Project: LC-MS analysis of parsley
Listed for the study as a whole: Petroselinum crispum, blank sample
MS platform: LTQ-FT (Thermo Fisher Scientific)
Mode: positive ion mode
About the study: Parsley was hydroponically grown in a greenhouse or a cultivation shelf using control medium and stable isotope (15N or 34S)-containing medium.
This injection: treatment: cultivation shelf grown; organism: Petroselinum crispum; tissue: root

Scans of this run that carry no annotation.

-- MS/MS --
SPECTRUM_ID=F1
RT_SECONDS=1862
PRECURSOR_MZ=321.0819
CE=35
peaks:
126.8754   6
144.9600   35
162.9462   66
176.9268   7
209.1620   5
243.0026   5
263.0097   4
275.0174   10
279.0544   6
285.3210   6
297.7871   4
301.9448   4
303.0973   100
303.9559   5

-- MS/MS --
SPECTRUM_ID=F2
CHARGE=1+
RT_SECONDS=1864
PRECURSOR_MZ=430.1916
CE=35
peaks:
162.9620   6
237.0216   4
302.9093   6
320.8594   65
338.2313   7
338.9012   100
391.2721   3
394.4352   3
412.2286   6
412.9023   7

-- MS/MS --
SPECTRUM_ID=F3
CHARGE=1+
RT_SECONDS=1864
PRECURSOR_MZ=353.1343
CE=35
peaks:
264.7977   4
335.1289   100
336.1879   30
338.2068   2
344.2061   3

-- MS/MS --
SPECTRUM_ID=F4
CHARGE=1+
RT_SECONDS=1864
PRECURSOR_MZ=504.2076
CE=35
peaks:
151.9835   6
170.0653   11
450.3518   6
468.2477   13
486.3603   100

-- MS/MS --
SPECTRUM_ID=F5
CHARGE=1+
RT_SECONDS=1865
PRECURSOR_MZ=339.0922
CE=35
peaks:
139.9958   4
144.9969   3
162.9947   5
176.8518   4
232.0666   10
250.8784   3
264.1021   8
292.7150   2
297.8404   11
302.9733   20
320.9215   100
321.9658   6
324.3321   3
329.8763   11

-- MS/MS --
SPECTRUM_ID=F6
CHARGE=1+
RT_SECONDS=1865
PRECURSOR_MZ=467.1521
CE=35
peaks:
246.2682   35
277.2992   27
288.1530   100
403.6862   72
410.4117   50
444.7973   30
449.6895   95
450.3925   67
459.1869   88

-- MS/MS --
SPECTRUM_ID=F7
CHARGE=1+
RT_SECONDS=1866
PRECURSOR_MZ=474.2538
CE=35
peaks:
134.9858   100
177.9438   11
193.1550   3
240.9901   3
258.7797   9
266.8198   14
295.0762   8
296.7000   23
311.1728   3
342.1997   16
343.0463   3
429.2106   4

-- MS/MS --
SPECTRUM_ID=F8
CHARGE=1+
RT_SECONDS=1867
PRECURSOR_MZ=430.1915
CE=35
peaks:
144.9732   2
162.9062   5
237.0376   3
302.8984   3
320.8046   59
338.9166   100
356.0990   3
384.1538   3
391.1802   3
394.8342   4
400.4135   2
411.1818   4
412.7004   16

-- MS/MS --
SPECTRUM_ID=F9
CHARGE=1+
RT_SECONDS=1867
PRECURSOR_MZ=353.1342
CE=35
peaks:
317.1594   2
335.1618   100
336.1957   32

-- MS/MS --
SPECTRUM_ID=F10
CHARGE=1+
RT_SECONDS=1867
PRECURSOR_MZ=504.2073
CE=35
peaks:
151.9868   5
170.0438   15
450.3179   4
468.3022   17
486.2746   100

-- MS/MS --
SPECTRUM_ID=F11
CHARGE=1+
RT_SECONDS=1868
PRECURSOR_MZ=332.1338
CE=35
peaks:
144.9904   8
152.8887   5
162.9842   7
170.0194   18
180.0438   71
219.0311   100
226.9740   4
231.1588   4
233.1705   5
261.0429   46
279.0424   58
290.9753   14
314.2530   19
315.0674   16

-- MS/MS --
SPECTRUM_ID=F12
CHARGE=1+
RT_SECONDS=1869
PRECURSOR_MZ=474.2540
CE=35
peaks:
134.9802   100
177.9720   10
194.9573   3
259.1180   3
266.8678   16
295.3317   8
296.1340   2
296.7347   22
340.2434   4
342.2867   11
345.2397   3
407.6776   2
456.4569   3
457.2211   4
